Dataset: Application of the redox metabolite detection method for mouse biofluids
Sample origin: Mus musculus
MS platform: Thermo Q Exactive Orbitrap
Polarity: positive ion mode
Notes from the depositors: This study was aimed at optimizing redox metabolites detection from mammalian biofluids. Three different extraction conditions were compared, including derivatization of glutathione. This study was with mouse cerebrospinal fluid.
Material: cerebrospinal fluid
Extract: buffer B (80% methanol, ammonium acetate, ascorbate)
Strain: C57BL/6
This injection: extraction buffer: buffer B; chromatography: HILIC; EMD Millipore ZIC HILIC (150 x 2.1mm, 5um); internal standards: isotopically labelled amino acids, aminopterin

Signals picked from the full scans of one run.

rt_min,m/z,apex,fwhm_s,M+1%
11.85,199.930,3.0e4,18,-
11.85,156.102,2.7e4,18,-
11.85,312.167,2.6e4,20,-
11.85,280.104,2.4e4,39,-
11.85,166.916,2.4e4,9,-
11.85,520.435,2.3e4,20,-
11.85,166.071,2.1e4,18,-
11.85,141.066,2.0e4,18,-
11.85,303.901,2.0e4,9,-
11.85,170.117,1.7e4,18,-
11.89,260.001,7.7e4,20,-
11.89,240.956,7.7e4,22,-
11.89,284.869,7.5e4,15,-
11.89,239.922,7.5e4,18,-
11.89,223.945,5.9e4,20,-
11.89,382.836,4.5e4,11,-
11.89,198.896,4.0e4,18,-
11.89,222.911,3.0e4,20,-
11.89,168.123,2.8e4,57,-
11.89,417.040,2.4e4,24,-
11.89,297.897,2.4e4,11,-
11.89,270.884,1.6e4,18,-
11.93,238.888,5.8e4,20,-
11.93,98.984,3.6e4,77,-
11.93,468.389,2.5e4,22,-
11.93,258.967,2.5e4,15,-
11.93,304.860,2.5e4,15,-
11.93,238.180,2.3e4,15,-
11.93,127.112,2.1e4,24,-
11.93,115.123,1.8e4,18,-
11.96,306.851,3.5e4,15,-
11.96,327.077,3.2e4,44,-
11.96,380.336,2.6e4,39,-
11.96,211.169,2.5e4,11,-
11.96,186.185,2.5e4,39,-
11.96,180.110,2.4e4,13,-
11.96,448.349,2.3e4,22,-
11.96,183.138,2.1e4,9,-
11.96,247.226,2.0e4,26,-
11.96,289.273,1.9e4,13,-
11.96,278.247,1.8e4,11,-
11.96,182.024,1.5e4,9,-
11.96,194.154,1.4e4,11,-
12.00,180.087,3.5e4,53,-
12.00,197.153,2.0e4,20,-
12.00,550.217,1.6e4,9,-
12.04,125.038,3.5e4,24,-
12.04,424.071,2.2e4,9,-
12.07,297.057,3.8e4,20,-
12.07,166.107,2.9e4,44,-
12.07,236.113,2.6e4,55,-
12.07,425.286,2.5e4,9,-
12.07,125.107,2.5e4,15,-
12.07,230.139,2.4e4,22,-
12.07,708.487,2.4e4,28,-
12.07,128.071,2.3e4,31,-
12.07,142.086,2.3e4,35,-
12.07,686.199,2.1e4,15,-
12.07,336.310,2.0e4,9,-
12.07,118.068,1.9e4,11,-
12.07,317.149,1.9e4,11,-
12.07,117.102,1.8e4,28,-
12.07,159.149,1.8e4,9,-
12.07,277.237,1.6e4,9,-
12.11,327.252,3.1e4,20,-
12.11,138.091,2.9e4,50,-
12.11,240.142,2.5e4,11,-
12.11,280.162,2.1e4,9,-
12.11,759.219,2.0e4,22,-
12.11,185.092,2.0e4,24,-
12.11,193.122,1.9e4,22,-
12.11,237.169,1.9e4,9,-
12.11,274.994,1.8e4,15,-
12.15,166.064,2.1e4,26,-
12.15,292.908,1.5e4,11,-
12.18,223.063,3.1e4,48,-
12.18,236.998,2.8e4,22,-
12.18,304.899,2.7e4,20,-
12.18,203.143,2.1e4,13,-
12.18,87.044,1.9e4,13,-
12.18,118.050,1.9e4,15,-
12.18,126.066,1.6e4,18,-
12.18,457.157,1.5e4,13,-
12.18,121.101,1.4e4,9,-
12.22,359.079,4.5e4,13,-
12.22,142.948,4.1e4,109,-
12.22,190.050,2.8e4,55,-
12.22,218.895,2.6e4,15,-
12.22,465.376,2.6e4,18,-
12.22,251.046,2.5e4,68,-
12.22,309.227,2.3e4,9,-
12.22,122.096,2.2e4,24,-
12.22,261.120,2.1e4,11,-
12.22,381.061,2.1e4,11,-
12.22,157.028,2.0e4,13,-
12.22,277.179,1.8e4,13,-
12.25,122.006,5.1e4,361,-
12.25,434.140,3.5e4,11,-
12.25,148.060,3.1e4,112,-
12.25,445.119,2.5e4,28,-
12.25,90.091,2.3e4,18,-
12.25,226.097,2.3e4,35,-
12.25,188.129,2.2e4,22,-
12.25,252.123,2.2e4,18,-
12.25,111.117,2.1e4,18,-
12.29,127.075,2.8e4,79,-
12.29,375.937,2.3e4,18,-
12.29,125.107,2.2e4,9,-
12.29,274.944,1.8e4,11,-
12.29,166.046,1.8e4,20,-
12.29,422.867,1.8e4,11,-
12.29,79.021,1.7e4,13,-
12.29,550.217,1.5e4,9,-
12.33,96.957,6.3e4,341,-
12.33,535.264,3.0e4,42,-
12.33,139.075,2.4e4,37,-
12.33,123.080,2.3e4,22,-
12.33,340.267,2.2e4,9,-
12.33,280.162,2.2e4,13,-
12.33,261.946,1.9e4,18,-
12.33,128.071,1.7e4,9,-
12.33,556.440,1.7e4,9,-
12.33,183.138,1.6e4,13,-
12.33,171.959,1.6e4,9,-
12.33,116.002,1.6e4,9,-
12.33,218.936,1.4e4,11,-
12.36,464.143,2.6e4,44,-
12.36,612.181,2.6e4,44,-
12.36,408.272,2.5e4,20,-
12.36,424.362,2.3e4,42,-
12.36,437.345,2.2e4,18,-
12.36,127.112,2.1e4,15,-
12.36,247.226,1.6e4,15,-
12.40,164.930,3.6e4,81,-
12.40,122.060,2.3e4,18,-
12.40,172.097,1.8e4,11,-
12.40,366.874,1.7e4,9,-
12.44,166.064,2.4e4,13,-
12.44,185.154,2.4e4,33,-
12.44,170.117,2.2e4,9,-
12.44,374.062,1.7e4,11,-
12.47,344.891,2.4e4,28,-
12.47,118.068,2.3e4,20,-
12.47,143.081,1.8e4,11,-
12.47,220.133,1.7e4,9,-
12.51,521.380,3.4e4,70,-
12.51,125.038,3.4e4,74,-
12.51,180.044,2.8e4,46,-
12.51,394.352,2.5e4,22,-
12.51,197.153,2.2e4,28,-
12.51,125.107,2.1e4,22,-
12.51,169.086,1.9e4,28,-
12.51,111.055,1.9e4,13,-
12.51,199.133,1.7e4,11,-
12.51,308.279,1.7e4,15,-
12.51,213.185,1.7e4,9,-
12.51,120.089,1.5e4,11,-
12.55,274.910,5.6e4,121,-
12.55,664.461,4.2e4,46,-
12.55,98.984,3.7e4,22,-
12.55,126.055,3.3e4,107,-
12.55,225.196,2.9e4,15,-
12.55,759.219,2.9e4,15,-
12.55,340.267,2.8e4,20,-
12.55,266.914,2.8e4,35,-
12.55,372.065,2.7e4,20,-
12.55,230.140,2.6e4,18,-
12.55,160.120,2.5e4,61,-
12.55,257.967,2.4e4,11,-
12.55,127.087,2.3e4,37,-
12.55,686.199,2.3e4,18,-
12.55,157.086,2.1e4,33,-
12.55,164.136,1.9e4,39,-
12.55,304.936,1.9e4,24,-
12.55,159.065,1.8e4,11,-
12.55,106.086,1.8e4,13,-
12.55,488.300,1.7e4,13,-
12.55,160.181,1.7e4,11,-
12.55,127.050,1.6e4,11,-
12.58,298.187,5.3e4,20,-
12.58,74.098,4.4e4,11,-
12.58,169.097,3.1e4,28,-
12.58,332.005,2.9e4,22,-
12.58,305.268,2.5e4,13,-
12.58,72.081,2.3e4,9,-
12.58,111.117,2.1e4,13,-
12.58,468.388,2.1e4,37,-
12.58,222.112,1.9e4,13,-
12.62,322.909,4.0e4,61,-
12.62,179.064,3.5e4,50,-
12.62,415.211,3.1e4,48,-
12.62,178.035,3.0e4,46,-
12.62,131.085,2.9e4,68,-
12.62,180.159,2.8e4,9,-
12.62,182.165,2.5e4,31,-
12.62,206.067,2.3e4,15,-
12.62,304.899,2.3e4,9,-
12.62,280.983,1.8e4,11,-
12.62,129.091,1.6e4,9,-
12.66,203.955,5.2e4,228,-
12.66,435.300,3.8e4,39,-
12.66,350.326,3.1e4,37,-
12.66,90.091,2.8e4,13,-
12.66,358.979,2.7e4,11,-
12.66,138.055,2.5e4,50,-
12.66,145.170,2.5e4,35,-
12.66,185.092,2.4e4,18,-
12.66,464.143,2.1e4,11,-
12.66,261.946,1.9e4,22,-
12.66,364.136,1.8e4,15,-
12.66,422.337,1.7e4,9,-
12.66,128.071,1.7e4,11,-
12.66,405.299,1.4e4,11,-
12.69,308.885,4.0e4,167,-
12.69,121.101,2.0e4,9,-
12.73,122.096,2.0e4,31,-
12.73,118.050,1.9e4,22,-
12.77,164.128,4.6e4,33,-
12.77,197.008,3.6e4,126,-
12.77,268.103,3.0e4,72,-
12.77,218.895,2.9e4,81,-
12.77,211.169,2.9e4,18,-
12.77,185.117,2.8e4,35,-
12.77,375.937,2.5e4,24,-
12.77,332.999,2.4e4,74,-
12.77,181.122,2.4e4,20,-
12.77,449.366,2.3e4,26,-
12.77,166.064,2.2e4,11,-
12.77,380.336,1.9e4,11,-
12.77,187.133,1.8e4,11,-
12.77,289.273,1.7e4,13,-
12.77,183.138,1.6e4,9,-
12.77,247.226,1.6e4,11,-
12.80,120.972,4.9e4,292,-
12.80,240.142,2.7e4,46,-
12.80,312.167,2.5e4,18,-
12.80,268.190,2.3e4,22,-
12.80,139.075,2.2e4,22,-
12.80,184.181,2.1e4,18,-
12.80,685.201,2.0e4,18,-
12.80,199.108,1.6e4,9,-
12.80,171.959,1.5e4,11,-
12.80,452.880,1.5e4,13,-
12.84,116.071,6.5e4,28,-
12.84,125.096,3.1e4,33,-
12.84,257.967,2.3e4,20,-
12.84,250.891,2.2e4,55,-
12.84,126.066,1.8e4,15,-
12.84,166.046,1.6e4,11,-
12.88,133.097,4.5e4,28,-
12.88,138.091,2.6e4,50,-
12.88,116.002,1.6e4,9,-
12.88,219.982,1.6e4,11,-
12.88,280.983,1.6e4,9,-
12.88,159.157,1.5e4,11,-
12.91,140.959,3.6e4,162,-
12.91,292.908,2.2e4,35,-
12.91,708.487,2.0e4,13,-
12.91,304.936,2.0e4,18,-
12.91,128.071,2.0e4,9,-
12.91,160.181,1.9e4,15,-
12.91,90.091,1.6e4,11,-
12.95,180.110,2.9e4,53,-
12.95,252.122,2.8e4,57,-
12.95,202.933,2.3e4,13,-
12.95,111.055,2.2e4,26,-
12.95,332.005,2.2e4,9,-
12.95,115.087,2.2e4,18,-
12.95,422.865,1.9e4,13,-
12.95,115.075,1.9e4,15,-
12.98,137.984,5.0e4,142,-
12.98,74.098,4.0e4,11,-
12.98,220.182,3.3e4,107,-
12.98,215.164,2.5e4,20,-
12.98,226.097,2.4e4,31,-
12.98,251.070,2.0e4,11,-
12.98,121.101,2.0e4,11,-
12.98,230.139,2.0e4,20,-
12.98,156.077,1.7e4,9,-
12.98,405.299,1.6e4,28,-
13.02,612.181,2.7e4,64,-
13.02,280.104,2.5e4,59,-
13.02,175.112,2.4e4,105,-
13.02,188.129,1.9e4,15,-
13.06,98.984,3.5e4,37,-
13.06,181.122,2.8e4,15,-
13.06,220.919,2.8e4,94,-
13.06,238.180,2.6e4,20,-
13.06,261.120,2.6e4,22,-
13.06,468.389,2.4e4,15,-
13.06,358.979,2.3e4,13,-
13.06,588.445,2.3e4,11,-
13.06,220.133,2.2e4,11,-
13.06,199.108,1.8e4,11,-
13.06,400.253,1.7e4,9,-
13.06,472.339,1.5e4,9,-
13.09,233.967,2.5e4,50,-
13.09,142.086,2.3e4,31,-
13.09,251.046,2.0e4,55,-
13.09,185.092,2.0e4,9,-
13.09,166.064,1.9e4,13,-
13.13,237.169,1.9e4,9,-
13.13,127.050,1.9e4,13,-
13.13,171.959,1.5e4,11,-
13.17,166.097,3.0e4,147,-
13.17,174.001,2.0e4,11,-
13.17,158.117,1.6e4,15,-
13.20,464.143,2.7e4,9,-
13.20,72.081,2.5e4,18,-
13.20,185.153,2.2e4,31,-
13.20,340.267,2.1e4,18,-
13.20,156.102,2.0e4,9,-
13.20,132.102,2.0e4,11,-
13.20,449.366,1.9e4,9,-
13.20,213.185,1.7e4,13,-
13.24,415.211,2.7e4,18,-
13.24,74.098,2.6e4,9,-
13.24,422.337,2.6e4,18,-
13.24,190.050,2.5e4,28,-
13.24,425.286,2.4e4,9,-
13.24,172.141,1.9e4,9,-
13.24,280.162,1.9e4,22,-
13.28,197.153,2.8e4,48,-
13.28,116.002,2.1e4,11,-
13.28,304.936,1.8e4,9,-
13.28,220.133,1.7e4,9,-
13.31,226.936,4.2e4,120,-
13.31,350.326,2.8e4,11,-
13.31,90.091,2.7e4,9,-
13.31,182.165,1.9e4,13,-
13.35,685.201,2.4e4,37,-
13.35,266.914,2.2e4,15,-
13.35,222.112,2.0e4,20,-
13.35,178.903,1.8e4,11,-
13.39,476.394,3.2e4,48,-
13.39,184.181,3.0e4,26,-
13.39,111.055,2.9e4,129,-
13.39,220.177,2.7e4,37,-
13.39,122.096,2.3e4,20,-
13.39,159.065,2.2e4,28,-
13.39,181.122,2.1e4,13,-
13.39,125.107,2.1e4,11,-
13.39,227.200,1.9e4,11,-
13.39,422.866,1.7e4,20,-
13.42,368.424,4.3e4,60,-
13.42,512.415,3.4e4,13,-
13.42,448.289,3.4e4,33,-
13.42,570.456,3.1e4,33,-
13.42,144.102,3.0e4,35,-
13.42,106.086,2.9e4,9,-
13.42,465.376,2.9e4,63,-
13.42,196.105,2.9e4,20,-
13.42,83.060,2.9e4,22,-
13.42,117.102,2.8e4,39,-
13.42,327.077,2.6e4,55,-
13.42,139.075,2.5e4,39,-
13.42,311.944,2.4e4,15,-
13.42,156.077,2.4e4,26,-
13.42,457.157,2.3e4,9,-
13.42,164.128,2.2e4,15,-
13.42,374.856,2.1e4,9,-
13.42,180.044,2.0e4,15,-
13.42,488.300,2.0e4,20,-
13.42,424.362,1.9e4,18,-
13.42,157.086,1.9e4,11,-
13.42,217.107,1.8e4,15,-
13.42,220.198,1.8e4,13,-
13.42,314.146,1.8e4,11,-
13.46,138.055,2.9e4,57,-
13.46,244.190,2.7e4,18,-
13.46,185.092,2.4e4,11,-
13.46,425.286,2.4e4,20,-
13.46,380.336,2.2e4,13,-
13.46,132.102,2.1e4,15,-
13.46,127.050,1.6e4,11,-
13.50,260.912,3.0e4,118,-
13.50,185.117,2.2e4,33,-
13.50,180.159,1.9e4,15,-
13.53,139.050,5.9e4,11,-
13.53,98.984,4.2e4,9,-
13.53,169.086,2.4e4,37,-
13.53,127.112,2.2e4,13,-
13.53,183.149,2.1e4,11,-
13.53,234.148,1.9e4,31,-
13.53,297.057,1.8e4,11,-
13.57,237.169,2.3e4,33,-
13.57,202.933,2.2e4,31,-
13.57,225.196,1.8e4,13,-
13.60,150.027,2.9e4,13,-
13.60,113.071,2.2e4,9,-
13.60,184.181,1.8e4,9,-
13.60,539.163,1.8e4,11,-
13.60,449.365,1.8e4,9,-
13.60,188.941,1.7e4,13,-
13.60,126.091,1.5e4,15,-
13.64,316.188,6.0e4,75,-
13.64,140.118,3.9e4,48,-
13.64,493.349,3.5e4,114,-
13.64,226.159,3.3e4,24,-
13.64,327.252,3.2e4,62,-
